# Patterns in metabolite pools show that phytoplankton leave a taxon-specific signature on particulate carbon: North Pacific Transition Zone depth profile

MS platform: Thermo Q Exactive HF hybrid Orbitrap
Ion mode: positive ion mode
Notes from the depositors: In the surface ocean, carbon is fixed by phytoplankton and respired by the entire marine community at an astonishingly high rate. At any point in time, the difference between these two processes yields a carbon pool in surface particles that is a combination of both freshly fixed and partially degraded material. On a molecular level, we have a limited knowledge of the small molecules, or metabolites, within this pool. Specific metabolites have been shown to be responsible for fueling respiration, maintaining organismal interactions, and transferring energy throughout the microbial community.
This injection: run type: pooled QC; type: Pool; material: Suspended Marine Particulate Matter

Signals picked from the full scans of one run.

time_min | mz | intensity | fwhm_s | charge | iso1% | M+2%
7.78 | 125.082 | 4.8e5 | 79 | 1 | 6 | -
7.80 | 111.056 | 4.3e5 | 4 | - | - | -
7.80 | 137.046 | 4.0e5 | 20 | - | - | -
7.80 | 205.097 | 2.5e5 | 19 | - | - | -
7.80 | 139.143 | 2.5e5 | 13 | - | - | -
7.80 | 317.134 | 1.9e5 | 18 | - | - | -
7.86 | 160.097 | 2.2e5 | 23 | - | - | -
7.89 | 212.095 | 5.0e7 | 287 | 1 | 7 | -
7.90 | 194.085 | 5.1e5 | 90 | - | - | -
7.90 | 328.624 | 1.8e5 | 29 | - | - | -
7.92 | 111.056 | 4.3e5 | 12 | 1 | 6 | -
7.93 | 132.102 | 5.0e5 | 6 | - | - | -
7.93 | 139.018 | 4.4e5 | 58 | - | - | -
7.93 | 94.066 | 2.5e5 | 21 | - | - | -
7.98 | 138.055 | 3.4e7 | 14 | 1 | 8 | -
8.04 | 111.056 | 4.4e5 | 100 | - | - | -
8.06 | 275.091 | 5.1e5 | 83 | - | - | -
8.10 | 62.061 | 9.8e6 | 549 | - | - | -
8.12 | 176.128 | 8.9e5 | 16 | 1 | 11 | -
8.12 | 109.076 | 3.4e5 | 14 | - | - | -
8.13 | 347.145 | 1.3e6 | 15 | 1 | 16 | -
8.13 | 112.051 | 5.3e5 | 14 | 1 | 5 | 8
8.16 | 244.093 | 2.5e5 | 12 | 1 | 14 | -
8.18 | 122.081 | 1.5e6 | 12 | 1 | 5 | -
8.18 | 148.097 | 1.4e6 | 16 | - | - | -
8.21 | 139.050 | 8.0e5 | 11 | 1 | 8 | -
8.21 | 149.023 | 1.9e5 | 120 | - | - | -
8.22 | 171.113 | 5.0e6 | 202 | 1 | 9 | -
8.22 | 104.071 | 2.3e6 | 65 | - | - | -
8.22 | 175.108 | 5.0e5 | 32 | 1 | 9 | -
8.22 | 158.081 | 1.9e5 | 34 | - | - | -
8.24 | 143.081 | 6.1e6 | 15 | 1 | 7 | 1
8.24 | 97.076 | 6.4e5 | 20 | 1 | 7 | -
8.24 | 84.064 | 4.4e5 | 94 | - | - | -
8.24 | 110.072 | 4.0e5 | 135 | 1 | 7 | -
8.30 | 129.102 | 3.8e5 | 88 | - | - | -
8.33 | 72.081 | 3.1e5 | 17 | - | - | -
8.33 | 176.092 | 3.0e5 | 14 | - | - | -
8.34 | 162.112 | 5.3e6 | 16 | 1 | 8 | -
8.34 | 61.040 | 1.6e6 | 124 | - | - | -
8.39 | 157.097 | 6.2e5 | 15 | 1 | 8 | -
8.42 | 152.057 | 4.9e6 | 13 | 1 | 6 | 1
8.42 | 241.029 | 3.0e5 | 14 | 1 | 10 | 43
8.43 | 285.144 | 5.6e5 | 15 | 1 | 16 | -
8.48 | 168.069 | 5.8e5 | 15 | 1 | 7 | -
8.51 | 121.032 | 2.2e7 | 13 | 1 | 5 | 5
8.51 | 236.149 | 2.1e6 | 17 | 1 | 10 | 1
8.54 | 72.081 | 2.6e5 | 14 | - | - | -
8.58 | 126.137 | 3.9e5 | 26 | 1 | 6 | -
8.58 | 229.978 | 1.9e5 | 38 | - | - | -
8.58 | 173.092 | 1.8e5 | 15 | - | - | -
8.58 | 147.047 | 1.8e5 | 13 | - | - | -
8.60 | 227.980 | 1.2e6 | 41 | - | - | -
8.60 | 165.058 | 1.1e6 | 14 | 1 | 4 | 6
8.61 | 160.097 | 3.4e6 | 14 | 1 | 7 | -
8.61 | 116.985 | 1.8e5 | 23 | - | - | -
8.63 | 180.102 | 2.4e6 | 14 | 1 | 11 | -
8.64 | 283.906 | 3.1e5 | 32 | - | - | -
8.66 | 143.081 | 7.7e6 | 14 | 1 | 7 | 1
8.66 | 166.086 | 1.1e6 | 14 | 1 | 8 | -
8.66 | 225.982 | 1.1e6 | 41 | 1 | 13 | -
8.72 | 130.086 | 2.0e5 | 18 | - | - | -
8.74 | 285.904 | 1.8e5 | 31 | - | - | -
8.75 | 299.160 | 2.8e5 | 30 | - | - | -
8.87 | 198.124 | 7.8e5 | 13 | - | - | -
8.87 | 338.342 | 4.2e5 | 123 | - | - | -
8.87 | 231.134 | 2.4e5 | 169 | - | - | -
8.89 | 114.092 | 4.3e5 | 404 | 1 | 9 | -
8.89 | 282.279 | 3.2e5 | 117 | - | - | -
8.90 | 166.046 | 2.8e5 | 141 | 1 | 13 | -
8.92 | 233.915 | 1.9e6 | 13 | 1 | 6 | 92
8.92 | 178.107 | 2.2e5 | 14 | - | - | -
8.93 | 237.911 | 3.6e5 | 13 | - | - | -
8.93 | 192.062 | 2.2e5 | 34 | - | - | -
8.95 | 194.118 | 6.7e5 | 82 | - | - | -
8.95 | 187.144 | 2.7e5 | 133 | 1 | 13 | -
8.95 | 181.031 | 2.4e5 | 24 | - | - | -
8.95 | 222.112 | 2.3e5 | 111 | - | - | -
8.95 | 147.984 | 1.9e5 | 16 | - | - | -
8.96 | 155.081 | 2.9e7 | 14 | 1 | 7 | -
8.96 | 164.067 | 8.4e6 | 103 | 1 | 10 | 14
8.96 | 353.936 | 2.2e6 | 16 | 1 | 4 | 44
8.96 | 141.051 | 8.8e5 | 121 | - | - | -
8.96 | 124.041 | 7.2e5 | 97 | 1 | 7 | 7
8.96 | 139.018 | 7.2e5 | 77 | - | - | -
8.96 | 119.090 | 5.4e5 | 63 | - | - | -
8.96 | 109.076 | 4.2e5 | 23 | 1 | 8 | -
8.96 | 296.046 | 3.5e5 | 30 | - | - | -
8.96 | 180.044 | 2.1e5 | 35 | - | - | -
8.98 | 156.079 | 2.0e5 | 11 | - | - | -
8.99 | 125.038 | 8.1e5 | 104 | - | - | -
8.99 | 151.035 | 4.7e5 | 35 | - | - | -
9.02 | 273.148 | 4.8e5 | 19 | 1 | 12 | 6
9.02 | 275.091 | 4.3e5 | 45 | - | - | -
9.04 | 116.071 | 1.2e7 | 14 | 1 | 5 | -
9.04 | 123.040 | 6.0e6 | 103 | - | - | -
9.04 | 70.066 | 9.4e5 | 14 | 1 | 5 | -
9.04 | 366.051 | 3.2e5 | 14 | - | - | -
9.04 | 423.183 | 3.0e5 | 22 | 1 | 16 | -
9.04 | 94.546 | 1.9e5 | 23 | - | - | -
9.04 | 97.992 | 1.8e5 | 49 | - | - | -
9.05 | 165.071 | 2.5e5 | 59 | - | - | -
9.08 | 123.115 | 3.5e6 | 14 | 1 | 6 | -
9.08 | 122.108 | 8.1e5 | 14 | - | - | -
9.08 | 125.082 | 3.7e5 | 72 | 1 | 7 | -
9.08 | 77.110 | 2.3e5 | 15 | - | - | -
9.08 | 121.102 | 2.1e5 | 14 | - | - | -
9.13 | 158.118 | 2.5e5 | 15 | - | - | -
9.16 | 250.988 | 6.9e6 | 128 | - | - | -
9.16 | 268.014 | 7.6e5 | 160 | - | - | -
9.16 | 214.099 | 3.7e5 | 197 | - | - | -
9.19 | 95.044 | 2.4e5 | 68 | - | - | -
9.24 | 139.050 | 6.4e5 | 14 | 1 | 7 | -
9.31 | 246.097 | 3.4e5 | 22 | - | - | -
9.36 | 152.071 | 1.1e6 | 14 | 1 | 10 | -
9.37 | 144.102 | 1.9e5 | 36 | - | - | -
9.48 | 129.102 | 3.8e5 | 86 | - | - | -
9.52 | 161.063 | 1.9e5 | 21 | - | - | -
9.52 | 224.128 | 1.8e5 | 177 | - | - | -
9.54 | 133.099 | 2.2e5 | 15 | - | - | -
9.54 | 213.094 | 2.2e5 | 24 | - | - | -
9.58 | 132.102 | 5.3e7 | 15 | 1 | 7 | -
9.58 | 166.086 | 1.3e6 | 15 | 1 | 10 | -
9.58 | 145.061 | 3.5e5 | 21 | - | - | -
9.62 | 182.081 | 3.3e5 | 27 | 1 | 9 | -
9.63 | 114.559 | 4.4e5 | 98 | - | - | -
9.65 | 160.097 | 4.4e5 | 15 | 1 | 9 | -
9.66 | 94.546 | 2.5e5 | 58 | - | - | -
9.72 | 102.128 | 3.3e6 | 75 | 1 | 8 | -
9.72 | 84.064 | 4.2e5 | 30 | - | - | -
9.78 | 137.051 | 5.4e5 | 16 | - | - | -
9.78 | 134.081 | 2.7e5 | 23 | - | - | -
9.86 | 63.027 | 4.4e5 | 16 | - | - | -
9.87 | 135.047 | 1.4e8 | 16 | 1 | 6 | 5
9.87 | 162.112 | 5.3e6 | 20 | 1 | 8 | -
9.87 | 179.074 | 8.0e5 | 19 | - | - | -
9.87 | 95.044 | 3.1e5 | 43 | - | - | -
9.89 | 136.047 | 1.1e6 | 16 | - | - | -
9.93 | 95.061 | 7.2e5 | 5 | - | - | -
9.93 | 190.144 | 2.3e5 | 9 | - | - | -
9.97 | 129.066 | 1.1e7 | 17 | 1 | 6 | 1
9.97 | 124.087 | 9.4e5 | 64 | - | - | -
9.97 | 160.133 | 3.1e5 | 18 | - | - | -
10.01 | 146.117 | 9.0e6 | 18 | 1 | 7 | -
10.01 | 95.061 | 6.4e5 | 27 | - | - | -
10.03 | 209.092 | 4.9e5 | 17 | 1 | 11 | -
10.06 | 246.097 | 8.8e5 | 10 | 1 | 11 | -
10.07 | 95.044 | 2.5e5 | 4 | - | - | -
10.10 | 178.123 | 7.3e5 | 28 | 1 | 11 | -
10.10 | 84.064 | 3.8e5 | 154 | - | - | -
10.12 | 236.149 | 3.3e6 | 9 | 1 | 10 | 1
10.12 | 90.092 | 5.5e5 | 8 | - | - | -
10.26 | 145.061 | 1.4e6 | 8 | 1 | 7 | -
10.26 | 95.044 | 3.4e5 | 17 | - | - | -
10.27 | 134.081 | 2.4e6 | 8 | 1 | 6 | -
10.29 | 90.092 | 5.2e5 | 17 | - | - | -
10.30 | 195.076 | 1.2e6 | 9 | 1 | 9 | -
10.30 | 132.102 | 4.4e5 | 33 | - | - | -
10.30 | 272.134 | 1.9e5 | 9 | - | - | -
10.32 | 193.089 | 4.3e5 | 8 | 1 | 12 | -
10.33 | 329.134 | 2.7e5 | 10 | 1 | 17 | -
10.35 | 149.063 | 2.1e5 | 8 | - | - | -
10.35 | 157.170 | 2.0e5 | 24 | - | - | -
10.41 | 125.082 | 2.9e5 | 58 | - | - | -
10.44 | 90.055 | 5.6e5 | 8 | - | - | -
10.47 | 88.113 | 8.0e6 | 17 | 1 | 5 | -
10.47 | 148.106 | 6.2e5 | 29 | 1 | 11 | -
10.50 | 95.044 | 3.5e5 | 17 | - | - | -
10.50 | 289.139 | 2.7e5 | 9 | 1 | 12 | -
10.53 | 176.128 | 3.8e6 | 10 | 1 | 9 | -
10.58 | 116.118 | 3.6e5 | 25 | - | - | -
10.69 | 259.129 | 9.0e5 | 8 | 1 | 13 | -
10.72 | 247.058 | 3.8e5 | 8 | - | - | -
10.72 | 175.108 | 2.9e5 | 9 | - | - | -
10.74 | 364.552 | 2.7e5 | 41 | - | - | -
10.74 | 313.545 | 2.2e5 | 42 | - | - | -
10.75 | 416.556 | 2.2e5 | 24 | - | - | -
10.77 | 252.144 | 2.9e6 | 10 | 1 | 11 | 2
10.77 | 310.550 | 2.3e5 | 44 | - | - | -
10.77 | 421.549 | 2.2e5 | 35 | - | - | -
10.78 | 444.056 | 1.5e6 | 47 | - | - | -
10.78 | 289.041 | 1.9e5 | 47 | - | - | -
10.80 | 339.048 | 5.9e5 | 45 | - | - | -
10.80 | 389.056 | 3.3e5 | 48 | - | - | -
10.81 | 557.053 | 3.7e5 | 45 | - | - | -
10.81 | 660.063 | 3.2e5 | 45 | - | - | -
10.81 | 662.061 | 2.1e5 | 45 | - | - | -
10.83 | 347.145 | 6.9e5 | 8 | 1 | 16 | -
10.83 | 312.547 | 3.1e5 | 48 | - | - | -
10.83 | 366.549 | 2.9e5 | 39 | - | - | -
10.83 | 708.073 | 2.0e5 | 46 | - | - | -
10.84 | 391.053 | 7.9e5 | 48 | - | - | -
10.86 | 873.075 | 8.9e5 | 42 | - | - | -
10.86 | 871.078 | 5.3e5 | 42 | - | - | -
10.86 | 365.550 | 3.7e5 | 41 | - | - | -
10.86 | 553.558 | 2.9e5 | 47 | - | - | -
10.86 | 473.553 | 1.9e5 | 21 | - | - | -
10.87 | 707.076 | 1.8e6 | 58 | - | - | -
10.87 | 550.063 | 1.1e6 | 47 | - | - | -
10.87 | 311.548 | 3.5e5 | 38 | - | - | -
